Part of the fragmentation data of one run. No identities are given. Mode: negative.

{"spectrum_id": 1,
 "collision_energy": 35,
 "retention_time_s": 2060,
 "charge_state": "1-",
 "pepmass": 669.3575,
 "mz_array": [354.335,394.319,398.389,428.334,522.431,552.260,621.393,639.480,651.422],
 "intensity_array": [3.0,5.2,4.5,4.7,13.2,4.1,3.1,100.0,22.4]}

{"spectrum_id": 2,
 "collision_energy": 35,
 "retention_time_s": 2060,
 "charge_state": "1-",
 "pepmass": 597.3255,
 "mz_array": [195.024,223.186,238.074,242.200,256.158,353.295,438.331,482.324,552.328,553.332,566.182,578.308,579.370],
 "intensity_array": [2.8,5.7,48.0,8.4,8.3,10.9,3.5,100.0,6.5,3.2,2.1,6.8,17.0]}

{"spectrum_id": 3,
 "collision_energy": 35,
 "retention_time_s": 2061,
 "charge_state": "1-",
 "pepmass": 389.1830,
 "mz_array": [124.944,127.026,171.108,186.014,200.053,217.119,235.119,257.253,274.151,287.184,296.253,300.115,301.175,314.148,344.164,345.194,358.393,370.234,371.255],
 "intensity_array": [2.2,4.0,100.0,33.1,3.9,17.0,6.3,12.6,7.4,2.9,4.7,4.2,5.5,18.0,8.1,5.9,6.0,2.4,3.8]}

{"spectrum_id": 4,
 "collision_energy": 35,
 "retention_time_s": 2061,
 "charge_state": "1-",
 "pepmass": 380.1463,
 "mz_array": [180.007,350.195,362.302],
 "intensity_array": [5.8,100.0,3.5]}

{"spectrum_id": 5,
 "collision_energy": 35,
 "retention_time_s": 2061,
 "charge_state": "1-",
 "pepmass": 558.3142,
 "mz_array": [228.250,385.310,429.245,442.482,513.409,514.369,527.349,539.273,540.353],
 "intensity_array": [4.5,49.4,37.8,2.0,20.9,100.0,2.4,16.8,26.2]}

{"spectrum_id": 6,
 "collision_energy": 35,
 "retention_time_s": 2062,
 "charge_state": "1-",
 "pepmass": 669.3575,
 "mz_array": [315.283,354.248,394.280,398.371,428.366,522.361,552.304,621.393,639.414,651.375,652.308],
 "intensity_array": [2.0,3.4,4.3,4.0,4.8,12.5,3.2,2.2,100.0,21.0,2.0]}

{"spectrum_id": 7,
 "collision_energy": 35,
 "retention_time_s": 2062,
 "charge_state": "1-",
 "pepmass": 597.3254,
 "mz_array": [223.122,238.120,242.160,243.198,256.173,353.240,438.344,482.346,552.355,553.354,578.414,579.408],
 "intensity_array": [5.0,52.6,9.1,2.9,12.7,11.5,5.4,100.0,5.3,3.3,7.6,12.5]}

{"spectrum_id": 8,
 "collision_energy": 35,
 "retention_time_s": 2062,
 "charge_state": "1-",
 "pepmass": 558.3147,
 "mz_array": [228.264,385.334,429.385,513.507,514.384,539.343,540.432],
 "intensity_array": [3.8,55.4,36.5,28.8,100.0,14.9,18.1]}

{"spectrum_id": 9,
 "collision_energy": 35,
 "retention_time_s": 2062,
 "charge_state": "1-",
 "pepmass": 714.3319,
 "mz_array": [306.211,312.345,324.235,423.352,424.396,441.348,442.406,521.307,522.272,597.344,670.366,696.362,697.366],
 "intensity_array": [2.5,4.2,2.6,51.9,16.9,55.0,8.8,24.1,6.9,2.5,4.1,100.0,30.0]}

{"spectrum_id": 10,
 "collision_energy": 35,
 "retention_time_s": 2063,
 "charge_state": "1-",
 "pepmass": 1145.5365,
 "mz_array": [803.468,871.596,1083.407,1108.729,1109.551,1110.714,1126.706,1127.487,1128.687],
 "intensity_array": [2.1,2.3,4.1,5.1,26.1,2.4,24.2,100.0,3.3]}

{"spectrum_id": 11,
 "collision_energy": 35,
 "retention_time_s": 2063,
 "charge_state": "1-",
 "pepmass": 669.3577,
 "mz_array": [354.215,394.355,398.257,428.381,522.387,552.358,621.456,639.408,651.401],
 "intensity_array": [2.9,4.1,4.1,5.2,12.8,4.0,2.2,100.0,21.3]}

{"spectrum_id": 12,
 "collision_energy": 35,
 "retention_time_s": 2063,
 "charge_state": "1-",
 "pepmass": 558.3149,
 "mz_array": [228.180,385.334,429.295,513.504,514.475,527.348,539.298,540.448],
 "intensity_array": [3.4,53.2,37.8,23.5,100.0,2.3,13.3,17.5]}

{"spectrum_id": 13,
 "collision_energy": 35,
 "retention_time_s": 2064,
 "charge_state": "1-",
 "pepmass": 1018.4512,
 "mz_array": [632.429,694.435,712.390,730.375,757.378,775.347,970.443,982.478,988.437,1000.368],
 "intensity_array": [2.1,5.8,12.1,4.8,2.1,2.7,23.6,3.9,44.2,100.0]}

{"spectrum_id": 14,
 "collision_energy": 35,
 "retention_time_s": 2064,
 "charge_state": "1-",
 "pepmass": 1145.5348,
 "mz_array": [1065.459,1083.583,1109.513,1126.646,1127.513],
 "intensity_array": [2.4,2.0,29.0,24.1,100.0]}

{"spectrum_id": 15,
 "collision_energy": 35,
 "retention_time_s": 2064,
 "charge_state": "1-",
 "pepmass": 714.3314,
 "mz_array": [306.231,324.164,423.314,424.355,441.343,442.367,521.245,522.337,539.366,597.418,670.442,696.326,697.375],
 "intensity_array": [2.2,2.1,55.2,23.1,62.8,13.1,25.1,7.0,2.5,3.5,3.2,100.0,32.2]}

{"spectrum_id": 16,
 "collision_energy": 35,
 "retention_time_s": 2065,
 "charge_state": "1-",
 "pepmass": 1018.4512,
 "mz_array": [632.363,694.433,712.395,730.480,757.308,775.305,970.477,982.485,988.445,1000.371],
 "intensity_array": [3.2,5.2,13.1,3.0,2.2,2.7,25.9,4.6,51.7,100.0]}

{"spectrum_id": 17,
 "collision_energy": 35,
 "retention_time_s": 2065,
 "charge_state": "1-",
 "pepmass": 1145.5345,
 "mz_array": [786.466,1082.282,1091.377,1108.925,1109.612,1126.503,1127.569],
 "intensity_array": [2.4,2.1,2.6,4.5,30.2,25.2,100.0]}

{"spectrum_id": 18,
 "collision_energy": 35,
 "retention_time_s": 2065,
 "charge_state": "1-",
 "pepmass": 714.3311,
 "mz_array": [312.333,324.286,423.329,424.387,441.329,442.318,521.264,522.373,597.233,670.407,671.402,696.326,697.417],
 "intensity_array": [3.8,2.7,58.6,17.8,59.6,11.2,25.1,6.2,2.3,3.2,2.4,100.0,32.6]}

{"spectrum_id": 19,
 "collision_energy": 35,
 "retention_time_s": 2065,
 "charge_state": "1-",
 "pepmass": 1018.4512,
 "mz_array": [633.371,694.366,695.460,712.502,713.372,730.523,758.315,970.623,971.478,983.442,988.574,989.504,1000.415,1001.493],
 "intensity_array": [2.2,2.4,3.3,4.5,8.7,2.8,2.1,7.1,21.5,2.9,9.9,42.9,24.7,100.0]}

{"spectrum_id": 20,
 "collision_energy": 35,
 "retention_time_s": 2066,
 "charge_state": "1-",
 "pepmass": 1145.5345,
 "mz_array": [840.426,1098.398,1109.478,1110.516,1116.670,1127.463,1128.462],
 "intensity_array": [4.7,5.1,26.4,5.4,6.6,100.0,28.8]}

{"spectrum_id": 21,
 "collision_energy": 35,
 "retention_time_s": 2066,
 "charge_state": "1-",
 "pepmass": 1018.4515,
 "mz_array": [694.446,695.498,712.374,713.341,731.486,758.431,776.448,845.485,970.404,971.540,983.469,988.517,989.588,1000.458,1001.446],
 "intensity_array": [3.4,3.7,7.9,9.9,3.7,2.7,2.7,2.9,8.3,25.0,3.3,19.1,42.1,30.8,100.0]}

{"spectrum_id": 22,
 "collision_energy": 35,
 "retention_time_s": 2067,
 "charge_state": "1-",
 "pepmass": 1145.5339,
 "mz_array": [840.358,1098.386,1109.447,1110.472,1116.514,1127.475,1128.471],
 "intensity_array": [5.2,5.8,24.5,8.3,7.9,100.0,40.3]}

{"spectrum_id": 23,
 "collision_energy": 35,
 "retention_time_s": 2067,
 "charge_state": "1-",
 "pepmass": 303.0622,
 "mz_array": [114.933,144.032,186.996,187.999,215.100,241.057,259.077,284.984],
 "intensity_array": [7.1,3.4,12.0,11.4,2.7,35.5,100.0,7.5]}

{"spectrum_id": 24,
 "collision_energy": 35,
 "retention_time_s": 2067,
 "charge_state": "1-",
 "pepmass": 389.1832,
 "mz_array": [125.156,126.953,171.092,186.041,200.084,217.146,235.217,257.210,274.150,296.253,300.209,301.159,314.298,344.160,345.204,370.221,371.294],
 "intensity_array": [2.1,2.5,100.0,30.6,3.2,17.1,6.3,12.2,8.3,4.2,3.5,4.9,21.0,6.0,5.1,2.9,4.6]}

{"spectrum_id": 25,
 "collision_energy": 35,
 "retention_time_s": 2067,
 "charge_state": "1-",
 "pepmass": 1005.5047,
 "mz_array": [917.455,931.576,943.471,961.488,975.435,987.424],
 "intensity_array": [24.0,5.5,5.4,100.0,3.5,9.2]}

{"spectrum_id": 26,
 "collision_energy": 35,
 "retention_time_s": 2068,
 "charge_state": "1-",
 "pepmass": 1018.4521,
 "mz_array": [632.544,694.396,695.445,712.429,713.382,730.349,731.522,758.353,970.548,971.542,983.474,988.564,989.575,1000.520,1001.467],
 "intensity_array": [2.4,2.7,4.6,6.1,10.3,2.8,3.2,2.2,11.8,25.7,4.6,18.5,50.0,52.9,100.0]}

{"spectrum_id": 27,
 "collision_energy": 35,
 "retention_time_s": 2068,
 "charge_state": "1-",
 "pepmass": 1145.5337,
 "mz_array": [840.403,1098.509,1109.484,1110.596,1116.571,1127.457,1128.483],
 "intensity_array": [5.9,5.9,22.9,9.5,8.2,100.0,50.5]}

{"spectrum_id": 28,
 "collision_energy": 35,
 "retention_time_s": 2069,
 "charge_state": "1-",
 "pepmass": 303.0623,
 "mz_array": [114.975,144.046,187.029,188.035,215.023,241.040,259.066,285.129],
 "intensity_array": [7.8,3.9,11.6,11.2,3.0,36.4,100.0,6.3]}

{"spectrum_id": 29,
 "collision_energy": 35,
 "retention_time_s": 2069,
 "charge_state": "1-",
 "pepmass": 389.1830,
 "mz_array": [171.039,186.016,200.097,217.168,235.192,257.236,260.230,274.144,296.189,300.102,301.275,314.213,344.183,345.327,370.245,371.231],
 "intensity_array": [100.0,35.1,2.3,14.2,9.1,13.4,2.7,5.9,6.9,3.1,5.8,20.0,4.6,5.6,2.2,3.9]}

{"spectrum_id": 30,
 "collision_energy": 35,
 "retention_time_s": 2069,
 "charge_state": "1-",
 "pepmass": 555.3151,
 "mz_array": [511.363,537.330],
 "intensity_array": [100.0,2.7]}

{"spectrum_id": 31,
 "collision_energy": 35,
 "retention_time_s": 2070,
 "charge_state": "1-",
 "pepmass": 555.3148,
 "mz_array": [511.336,537.407],
 "intensity_array": [100.0,2.7]}

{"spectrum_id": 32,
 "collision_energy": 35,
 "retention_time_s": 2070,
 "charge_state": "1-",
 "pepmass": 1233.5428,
 "mz_array": [457.220,745.338,775.298,847.552,927.365,945.527,1128.369,1146.481,1185.516,1197.553,1203.527,1214.952,1215.557],
 "intensity_array": [3.9,2.4,3.3,6.2,15.3,4.6,3.1,3.2,20.2,9.0,36.6,14.6,100.0]}

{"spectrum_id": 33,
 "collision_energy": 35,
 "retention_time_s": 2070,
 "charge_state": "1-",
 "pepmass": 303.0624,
 "mz_array": [114.977,144.089,187.076,188.085,215.150,241.039,259.067,285.024],
 "intensity_array": [6.8,3.9,13.3,10.8,2.2,35.7,100.0,7.6]}

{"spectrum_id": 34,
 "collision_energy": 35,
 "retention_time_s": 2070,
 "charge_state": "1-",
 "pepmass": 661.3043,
 "mz_array": [329.235,427.361,484.454,528.397,546.428,581.439,599.448,616.357,617.341,625.290,642.463,643.393],
 "intensity_array": [4.8,2.1,2.7,17.7,4.4,2.2,3.5,3.0,3.8,20.0,33.3,100.0]}

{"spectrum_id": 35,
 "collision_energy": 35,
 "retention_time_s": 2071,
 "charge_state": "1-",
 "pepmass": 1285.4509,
 "mz_array": [1007.348,1008.403,1153.440,1154.399,1165.380,1166.462,1225.386,1226.431],
 "intensity_array": [8.9,4.5,15.3,9.8,2.5,2.3,100.0,52.3]}

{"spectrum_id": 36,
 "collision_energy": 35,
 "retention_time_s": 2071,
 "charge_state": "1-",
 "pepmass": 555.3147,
 "mz_array": [511.371,537.335],
 "intensity_array": [100.0,2.1]}

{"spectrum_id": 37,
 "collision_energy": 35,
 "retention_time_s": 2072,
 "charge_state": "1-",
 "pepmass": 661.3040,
 "mz_array": [329.343,426.282,427.209,484.341,528.335,546.358,577.344,599.402,616.398,617.452,625.285,642.343,643.342],
 "intensity_array": [3.3,2.0,2.4,3.1,15.5,3.9,3.2,3.3,3.0,3.4,19.4,27.7,100.0]}

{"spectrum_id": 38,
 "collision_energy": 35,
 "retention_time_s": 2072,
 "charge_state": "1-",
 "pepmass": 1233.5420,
 "mz_array": [457.264,775.393,847.463,927.401,945.573,1128.533,1146.479,1171.538,1185.441,1197.465,1203.566,1215.476],
 "intensity_array": [3.4,3.2,6.7,13.3,4.2,4.7,2.7,2.2,20.4,9.5,28.5,100.0]}

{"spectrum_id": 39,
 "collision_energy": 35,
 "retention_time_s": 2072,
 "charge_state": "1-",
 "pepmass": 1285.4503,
 "mz_array": [1007.336,1008.395,1153.398,1154.393,1165.382,1225.455,1226.413],
 "intensity_array": [8.7,3.2,15.2,6.1,2.7,100.0,32.1]}

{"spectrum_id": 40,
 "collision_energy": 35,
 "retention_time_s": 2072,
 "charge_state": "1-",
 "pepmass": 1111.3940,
 "mz_array": [483.078,685.875,724.716,843.491,847.271,863.234,947.388,965.362,982.691,1046.285,1050.820,1066.452,1092.531,1093.473],
 "intensity_array": [4.0,4.5,2.7,2.1,5.9,2.5,3.4,100.0,3.6,3.7,2.1,7.2,14.9,14.7]}

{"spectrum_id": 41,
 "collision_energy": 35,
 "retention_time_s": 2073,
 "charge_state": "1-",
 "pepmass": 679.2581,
 "mz_array": [446.246,544.156,561.557,562.244,643.257,660.567,661.318],
 "intensity_array": [4.2,16.2,2.6,11.1,26.2,15.7,100.0]}

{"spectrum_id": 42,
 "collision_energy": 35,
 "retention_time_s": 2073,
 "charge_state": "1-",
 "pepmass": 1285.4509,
 "mz_array": [1007.341,1008.459,1153.399,1154.472,1165.373,1225.395,1226.377],
 "intensity_array": [10.2,4.3,18.7,7.4,3.5,100.0,40.9]}

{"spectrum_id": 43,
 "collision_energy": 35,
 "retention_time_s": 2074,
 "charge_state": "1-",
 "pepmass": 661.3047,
 "mz_array": [329.259,426.224,427.226,484.289,528.443,546.446,577.312,598.782,599.428,616.361,617.417,625.356,642.503,643.376],
 "intensity_array": [4.2,2.6,2.4,2.3,19.6,4.6,2.7,2.1,4.3,3.7,4.5,22.1,34.8,100.0]}

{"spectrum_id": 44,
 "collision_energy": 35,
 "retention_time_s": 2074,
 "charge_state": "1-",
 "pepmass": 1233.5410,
 "mz_array": [457.221,775.321,847.553,927.438,945.425,1128.484,1146.366,1185.438,1197.487,1198.534,1203.472,1215.430],
 "intensity_array": [2.6,3.1,6.9,14.8,3.9,4.3,3.8,20.3,7.5,2.1,25.8,100.0]}

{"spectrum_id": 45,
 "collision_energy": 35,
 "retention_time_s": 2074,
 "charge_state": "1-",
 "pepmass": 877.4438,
 "mz_array": [686.448,759.508,789.521,803.370,815.410,833.440,847.452,858.666,859.443],
 "intensity_array": [2.1,3.8,19.5,11.3,5.2,100.0,10.1,2.9,14.7]}

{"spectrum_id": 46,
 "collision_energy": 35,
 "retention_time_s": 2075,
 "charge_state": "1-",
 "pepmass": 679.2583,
 "mz_array": [446.217,544.203,562.177,635.457,643.284,661.237],
 "intensity_array": [4.2,12.8,11.0,2.0,23.7,100.0]}

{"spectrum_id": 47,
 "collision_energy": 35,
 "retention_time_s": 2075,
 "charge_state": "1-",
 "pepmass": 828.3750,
 "mz_array": [312.288,386.193,423.304,424.296,441.373,521.349,539.366,694.238,696.331,711.339,714.456,739.376,750.252,766.276,767.417,776.453,783.436,784.488,791.354,792.409,793.298,794.443,798.463,807.159,809.689,810.404,811.383,819.601],
 "intensity_array": [5.0,3.2,25.7,3.9,83.1,12.7,2.7,2.5,6.0,4.3,9.3,3.6,2.9,13.6,8.4,3.9,19.0,64.5,2.7,7.0,7.3,12.8,4.5,4.4,21.4,100.0,40.3,2.7]}

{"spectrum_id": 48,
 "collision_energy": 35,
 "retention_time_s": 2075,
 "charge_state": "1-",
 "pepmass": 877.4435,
 "mz_array": [686.515,716.397,730.454,759.489,789.498,803.525,815.551,833.429,847.594,858.469,859.424],
 "intensity_array": [4.4,2.3,2.0,2.8,18.3,11.9,5.4,100.0,9.7,2.2,13.9]}

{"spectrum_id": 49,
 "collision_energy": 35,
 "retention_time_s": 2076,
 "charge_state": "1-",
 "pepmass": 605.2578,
 "mz_array": [290.064,331.248,361.212,476.354,560.384,561.401,575.441,586.366,587.364],
 "intensity_array": [4.9,2.4,3.8,100.0,2.4,11.5,6.3,8.2,23.3]}

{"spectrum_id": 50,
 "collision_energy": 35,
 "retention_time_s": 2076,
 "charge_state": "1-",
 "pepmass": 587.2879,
 "mz_array": [543.322,557.336,568.334,569.279],
 "intensity_array": [100.0,2.6,41.0,29.8]}

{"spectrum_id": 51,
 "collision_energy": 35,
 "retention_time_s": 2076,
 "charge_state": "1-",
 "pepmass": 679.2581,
 "mz_array": [446.352,544.169,562.265,643.292,661.241],
 "intensity_array": [3.8,15.2,11.2,24.8,100.0]}

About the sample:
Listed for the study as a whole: food metagenome, blank sample
Instrument: LTQ-FT (Thermo Fisher Scientific)
Run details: food: Natto; organism: food metagenome
Data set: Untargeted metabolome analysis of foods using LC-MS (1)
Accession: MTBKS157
